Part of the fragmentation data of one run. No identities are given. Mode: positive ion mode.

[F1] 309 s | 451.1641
strong (>30%): 387.1844 395.0927 433.1511
weak (<5%): 331.1774

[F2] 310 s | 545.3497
strong (>30%): 487.2562 528.5093 529.2863 537.9250
medium (5-30%): 385.2292 486.4209 488.1965 490.1753 502.6001 527.5485

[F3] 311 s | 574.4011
strong (>30%): 457.2428 487.2178 488.2361 492.2688 514.1934 516.2202 539.2816 556.3864 557.2810 565.0547

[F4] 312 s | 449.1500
strong (>30%): 260.9924 337.0237 393.0863 449.1477
weak (<5%): 147.1171 328.8331

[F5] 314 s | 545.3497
strong (>30%): 285.1549 305.2424 372.8297 394.2552 398.6756 489.0561
medium (5-30%): 207.0141 368.9366 472.4052 536.1571

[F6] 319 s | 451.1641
strong (>30%): 395.0610
medium (5-30%): 387.1307 433.1428

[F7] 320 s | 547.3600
strong (>30%): 448.9117 487.1075 529.1150 530.3156
medium (5-30%): 284.8990 459.3349 488.3108 490.1478 515.2039 538.2341

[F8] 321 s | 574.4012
strong (>30%): 476.7634 487.2016 488.3517 538.5679 556.2002 557.4014
medium (5-30%): 157.9651 451.1380 460.2690 514.9911

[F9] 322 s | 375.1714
strong (>30%): 263.0469 319.1093 375.1723

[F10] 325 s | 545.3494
strong (>30%): 343.0980 371.2256 385.0461 401.2311 423.0826 485.1327 487.2941 489.1191 527.2088 545.3423

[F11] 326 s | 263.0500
strong (>30%): 245.1584
medium (5-30%): 123.1028 135.1718 136.9705 149.0795 151.1951 161.0601 164.9259 175.1875 217.1485

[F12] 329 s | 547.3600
strong (>30%): 487.2700 529.3912 530.2699
medium (5-30%): 284.9091 411.0820 449.0034 463.1516 479.0717 488.1352 538.1483

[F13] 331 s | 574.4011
strong (>30%): 431.1732 471.2868 487.3534 488.4605 542.3699 556.5123
medium (5-30%): 463.4031 529.7478 557.4750 565.3633

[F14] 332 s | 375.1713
strong (>30%): 263.0469 319.1093 375.1723

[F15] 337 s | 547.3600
strong (>30%): 487.1394 529.3447 530.3641
medium (5-30%): 371.2013 443.1849 448.9525 488.1915 503.4384 528.6193 538.4620

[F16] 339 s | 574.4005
strong (>30%): 487.0706 488.2030 542.3281 556.5238 557.3649
medium (5-30%): 377.3363 431.2001 474.2713 489.0811 563.0132

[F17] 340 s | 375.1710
strong (>30%): 263.0469 319.1094 375.1724

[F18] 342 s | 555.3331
strong (>30%): 456.8778 487.2128 494.9968 537.1841 538.3736 546.9003
medium (5-30%): 471.1613 497.0659 499.0284 512.2851

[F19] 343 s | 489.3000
strong (>30%): 376.1756 377.1783
medium (5-30%): 320.1125 321.1154 375.1715 391.7950 433.2409
weak (<5%): 319.1091 409.8058 432.2378

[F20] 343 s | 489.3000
strong (>30%): 432.1767 433.1198
medium (5-30%): 376.0947 377.0835
weak (<5%): 431.3399

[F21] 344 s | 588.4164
strong (>30%): 525.2918 528.2307 529.1836 530.2259 570.2905 571.3061
medium (5-30%): 322.2800 503.9630 547.3023 552.2203

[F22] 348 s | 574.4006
strong (>30%): 431.3180 487.2780 488.1980 497.9639
medium (5-30%): 539.1169 541.3982 555.7704 556.4835 557.4327 565.4277

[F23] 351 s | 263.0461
strong (>30%): 245.2331
medium (5-30%): 121.1079 151.0960 161.1516 175.1613 203.1445 227.1508 231.2215
weak (<5%): 205.2639 207.0841

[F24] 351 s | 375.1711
strong (>30%): 263.0468 319.1093 375.1723

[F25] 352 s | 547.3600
strong (>30%): 487.2311 529.3314 530.3589 538.3287
medium (5-30%): 433.1160 488.3365 501.4156 511.2776 512.4263 539.1389

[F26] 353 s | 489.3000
strong (>30%): 376.1754 377.1781
medium (5-30%): 320.1129 321.1154 375.1692 433.2409
weak (<5%): 319.1082 391.7933 409.8047 432.2387

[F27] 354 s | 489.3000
strong (>30%): 432.2654 433.1988
medium (5-30%): 376.1382 377.1477
weak (<5%): 431.3264

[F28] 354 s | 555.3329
strong (>30%): 519.3715 537.3435
medium (5-30%): 311.0918 425.3722 470.2363 479.3975 495.1307 536.1144 538.2953 546.8380

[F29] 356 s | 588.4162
strong (>30%): 487.3434 528.1844 529.1270 552.3836 570.3431 571.2648
medium (5-30%): 526.1711 527.2498 547.2860 553.1937

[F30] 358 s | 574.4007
strong (>30%): 487.3619 488.3410 555.4911
medium (5-30%): 385.3657 431.2115 445.3066 514.4544 516.4330 556.6224 557.6735

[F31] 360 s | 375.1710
strong (>30%): 263.0468 319.1093 375.1722

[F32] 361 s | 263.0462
strong (>30%): 245.2112
medium (5-30%): 109.1413 113.0820 121.1577 137.1600 143.8819 149.1240 151.1032 191.1990 227.1920

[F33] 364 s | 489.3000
strong (>30%): 376.1754 377.1782
medium (5-30%): 133.0860 278.2198 320.1123 321.1147 375.1722 432.2372 433.2408
weak (<5%): 165.0916

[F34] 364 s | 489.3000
strong (>30%): 432.2229 433.1790
medium (5-30%): 376.1589 377.1242 472.2816
weak (<5%): 431.3689

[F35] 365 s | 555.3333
strong (>30%): 493.2225 536.6417 537.3201 538.3949
medium (5-30%): 325.1444 361.3388 459.2367 495.1552 519.7820 546.9617

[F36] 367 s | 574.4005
strong (>30%): 487.2689 488.2573 556.4231
medium (5-30%): 451.3186 455.2856 481.3456 485.1913 521.4356 538.6673 557.4926

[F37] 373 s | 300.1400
strong (>30%): 264.3176 282.2524 283.2168
medium (5-30%): 164.8555 199.0053 207.2292 240.0936 246.1771 254.1948 258.2821

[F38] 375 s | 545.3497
strong (>30%): 184.0097 484.8917 527.3347
medium (5-30%): 185.0003 271.0531 431.2956 487.1781 489.2899 526.3445 536.4319

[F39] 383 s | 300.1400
strong (>30%): 282.1886 283.1556
medium (5-30%): 108.9619 138.1182 167.9199 228.2334 240.0229 254.0002 264.3330 284.2159

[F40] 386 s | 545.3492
strong (>30%): 184.0024 527.2604
medium (5-30%): 184.9729 526.2623

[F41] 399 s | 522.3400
strong (>30%): 184.0733 185.0770
medium (5-30%): 186.0777
weak (<5%): 104.1068

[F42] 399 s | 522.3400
strong (>30%): 183.9854 184.9748 504.2609
medium (5-30%): 185.9663 503.3393
weak (<5%): 502.3017

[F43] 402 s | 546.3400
strong (>30%): 104.1068 184.0732 185.0768
medium (5-30%): 105.1101 186.0776 528.3353 546.3453
weak (<5%): 167.9800 485.2035

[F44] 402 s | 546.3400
strong (>30%): 184.0065 527.2821 528.2682 529.2684
medium (5-30%): 184.9889 186.0990 526.4841
weak (<5%): 485.1477

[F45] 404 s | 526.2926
strong (>30%): 508.2195 526.2880
medium (5-30%): 180.9530 385.2361 467.2013
weak (<5%): 269.2011

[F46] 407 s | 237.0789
strong (>30%): 104.0339 219.0292
medium (5-30%): 137.1104 163.1201 171.0101 179.1343 181.1914 191.1563 201.2304 209.1353

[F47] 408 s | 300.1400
strong (>30%): 282.2427 283.2448
medium (5-30%): 133.0376 167.8940 213.0238 240.1764 250.9023 258.1872 264.1162 265.2767

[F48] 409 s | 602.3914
strong (>30%): 542.2677 544.3050
medium (5-30%): 584.2195 585.3230 593.7605 594.4919
weak (<5%): 502.6970 503.2986 541.4449 543.2256

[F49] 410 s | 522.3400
strong (>30%): 104.1067 184.0731 185.0767 522.3453
medium (5-30%): 105.1100 186.0775 504.3350

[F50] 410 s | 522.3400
strong (>30%): 504.2659
medium (5-30%): 184.0048 184.9993 186.0136 503.2869
weak (<5%): 502.2686

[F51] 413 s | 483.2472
strong (>30%): 104.1068 184.0732 483.2479
medium (5-30%): 146.9817 185.0770 337.2740 464.3130
weak (<5%): 105.1101 439.2222 465.3159

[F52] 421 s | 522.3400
strong (>30%): 104.1068 184.0733 185.0769 461.2039 522.3456
medium (5-30%): 105.1101 167.9797 186.0777 504.3351

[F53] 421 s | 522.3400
strong (>30%): 461.1212 504.2101
medium (5-30%): 183.9690 185.0019
weak (<5%): 185.9912 502.2866

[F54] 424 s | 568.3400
strong (>30%): 146.9818 455.2171 509.2636 568.3406
medium (5-30%): 104.1068 184.0733 363.2894 375.2505 385.2711 456.2206

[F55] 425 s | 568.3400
strong (>30%): 509.1864
medium (5-30%): 455.1635 456.1695
weak (<5%): 510.1849 550.2925

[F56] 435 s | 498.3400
strong (>30%): 184.0732 185.0769 186.0776
weak (<5%): 104.1068 498.3447

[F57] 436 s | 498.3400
strong (>30%): 184.0113 185.0057 480.2730
medium (5-30%): 186.0044 479.2976
weak (<5%): 478.3201

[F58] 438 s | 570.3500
strong (>30%): 552.2775
medium (5-30%): 184.0079 510.2242 511.2188 553.3282
weak (<5%): 371.2617

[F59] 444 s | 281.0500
strong (>30%): 206.9952 263.1610
medium (5-30%): 111.0352 148.9377 151.0613 197.1254 205.2362 206.1325 235.2515 245.2047

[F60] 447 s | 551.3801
strong (>30%): 146.9818 346.3332 492.3080
medium (5-30%): 368.3154 551.3815

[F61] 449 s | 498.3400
strong (>30%): 104.1068 184.0733 185.0769
medium (5-30%): 105.1101 186.0776 480.3351 498.3455

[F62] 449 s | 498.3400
strong (>30%): 184.0485 479.3323 480.3242
medium (5-30%): 104.0837 185.0470 186.0155
weak (<5%): 105.0842 478.3260

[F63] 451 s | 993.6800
strong (>30%): 104.1069 184.0734 496.3405 497.3435 498.3457
medium (5-30%): 105.1102 185.0769 478.3296 479.3330 480.3354

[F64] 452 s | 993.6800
strong (>30%): 496.3097 497.2814 498.2608
medium (5-30%): 478.2817 479.2676 480.2618 511.2977 599.3765 600.3727 601.3641

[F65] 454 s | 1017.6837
strong (>30%): 184.0732
medium (5-30%): 104.1068 496.3399 522.3555
weak (<5%): 124.9998 478.3295

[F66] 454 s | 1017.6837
strong (>30%): 496.2912 522.2638 625.3746
medium (5-30%): 478.2642 504.3712 510.3120 679.2614
weak (<5%): 536.3785

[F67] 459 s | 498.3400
strong (>30%): 104.1067 184.0731 185.0767
medium (5-30%): 105.1100 186.0776 480.3337 498.3451

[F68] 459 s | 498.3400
strong (>30%): 480.3241
medium (5-30%): 104.0741 184.0334 185.0542 186.0289 479.3474
weak (<5%): 478.4459

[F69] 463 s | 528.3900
strong (>30%): 104.1067 184.0730
medium (5-30%): 168.8257 225.1433 459.7591 460.6845 510.3786 511.3764
weak (<5%): 104.9303 524.2645

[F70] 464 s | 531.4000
strong (>30%): 104.1068 184.0732 185.0769 531.4055
medium (5-30%): 105.1101 186.0777 513.3943

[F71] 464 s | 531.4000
strong (>30%): 513.3124
medium (5-30%): 184.0059 184.9726 185.9751 512.3598
weak (<5%): 511.3468

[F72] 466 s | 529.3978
strong (>30%): 512.3274
medium (5-30%): 183.9863 511.3477
weak (<5%): 185.0001

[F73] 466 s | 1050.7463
strong (>30%): 104.1068 184.0732 522.3557 529.3991
medium (5-30%): 504.3452 511.3887
weak (<5%): 124.9998 258.1101

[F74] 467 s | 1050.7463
strong (>30%): 522.2578 529.3060
medium (5-30%): 504.2703 511.3161 536.2698 543.3101 625.3549 632.3870
weak (<5%): 528.5168

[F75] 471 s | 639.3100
strong (>30%): 583.2484
medium (5-30%): 394.0897 395.0913 526.1841 527.1862 582.2459 639.3118
weak (<5%): 393.0866

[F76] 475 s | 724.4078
strong (>30%): 637.2857 638.1907
medium (5-30%): 648.3984 649.3764 650.3259 659.2162 660.4190 668.1291 696.5212 707.5330

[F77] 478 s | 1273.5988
strong (>30%): 525.1781 581.2429
medium (5-30%): 393.0854 637.3060
weak (<5%): 337.0234 1081.1337 1134.1306

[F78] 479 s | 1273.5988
strong (>30%): 581.1821 637.2459
medium (5-30%): 525.1208
weak (<5%): 469.0792

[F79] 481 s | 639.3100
strong (>30%): 583.2480
medium (5-30%): 394.0894 395.0910 526.1831 527.1857 582.2454 639.3116
weak (<5%): 393.0867

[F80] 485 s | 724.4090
strong (>30%): 517.2772 544.2625 574.4310 588.2001 637.5848 638.2931 639.3555 675.2455 706.3495 707.3696

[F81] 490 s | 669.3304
strong (>30%): 369.1826 557.2066 613.2688 669.3317
medium (5-30%): 181.0261 245.0939 283.1093 313.1200
weak (<5%): 383.1982 501.1440

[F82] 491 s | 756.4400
strong (>30%): 613.2700 669.3312
medium (5-30%): 369.1825 525.1551 557.2029 756.4335
weak (<5%): 126.0135 368.4256 489.8596 594.8697

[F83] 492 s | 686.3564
strong (>30%): 184.0719 238.8047 386.2081 401.2097 453.4512 542.3743 581.2294 670.3132

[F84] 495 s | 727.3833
strong (>30%): 369.1821 613.2680 669.3323
medium (5-30%): 134.9350 181.8481 273.1860 291.7920 557.2069 605.0083 721.3417

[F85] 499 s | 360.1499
strong (>30%): 342.2657 343.2099
medium (5-30%): 140.9911 150.0436 226.9569 300.9749 304.3686 311.1388 344.1570
weak (<5%): 275.0212

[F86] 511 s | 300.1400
strong (>30%): 282.2429 283.1948
medium (5-30%): 223.1596 242.1446 244.0054 244.7912 258.1117 264.1398 265.1131 272.2698

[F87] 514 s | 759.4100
strong (>30%): 401.2087 701.3577
medium (5-30%): 184.0732 241.0622 245.0941 371.1975

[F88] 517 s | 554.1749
strong (>30%): 313.2391 371.0521 522.5305 535.3972 536.3589 537.4059
medium (5-30%): 297.1380 494.4672 496.2737 519.2786

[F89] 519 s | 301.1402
strong (>30%): 301.1425
weak (<5%): 240.2325

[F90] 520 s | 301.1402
strong (>30%): 240.1532
medium (5-30%): 213.0531 241.1869 245.1286 283.3069
weak (<5%): 139.0638 159.0999 185.0658 255.0784

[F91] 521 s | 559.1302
strong (>30%): 523.4392 540.5574 541.4394 549.9545
medium (5-30%): 415.4492 417.3853 447.3225 499.3403 522.4178 542.3986

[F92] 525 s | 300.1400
strong (>30%): 282.1174 283.2433
medium (5-30%): 156.0446 211.0605 212.0576 225.2117 254.2311 266.9610 272.2894 273.1771

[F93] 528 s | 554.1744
strong (>30%): 296.0847 297.0998 313.1548 494.1880 519.2459 535.3887 536.4005 537.2951
medium (5-30%): 295.1098 496.2232

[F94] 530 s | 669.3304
strong (>30%): 313.1200 369.1826 557.2065 613.2687 669.3316
medium (5-30%): 181.0262 245.0939 283.1094
weak (<5%): 383.1978 501.1437

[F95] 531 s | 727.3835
strong (>30%): 250.8059 471.1268 639.3427 667.4839 668.3629 669.4026 691.4568 695.3424 709.3685
medium (5-30%): 642.6257

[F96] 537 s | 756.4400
strong (>30%): 669.2476 671.2081
medium (5-30%): 464.2317 658.3516 661.3875 696.3872 697.4611 698.4205 713.4970 738.4244

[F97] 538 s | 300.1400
strong (>30%): 283.2405
medium (5-30%): 168.0570 240.1575 258.0446 264.1013 282.2597
weak (<5%): 101.0194 163.1730 197.9974 254.2025

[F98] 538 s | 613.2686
strong (>30%): 313.1198 557.2059 613.2681
medium (5-30%): 181.0261 245.0939 283.1091 369.1824 501.1438
weak (<5%): 189.0311 227.0467

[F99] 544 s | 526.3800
strong (>30%): 104.1068 184.0732 185.0768 526.3767
medium (5-30%): 105.1101 186.0776 508.3664

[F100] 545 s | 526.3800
strong (>30%): 508.3298
medium (5-30%): 184.0263 185.0268 186.0148 507.3577
weak (<5%): 506.3409

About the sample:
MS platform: LTQ Velos ETD
Run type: pooled QC
Method: LC-MS/MS lipidomics, positive mode
Title: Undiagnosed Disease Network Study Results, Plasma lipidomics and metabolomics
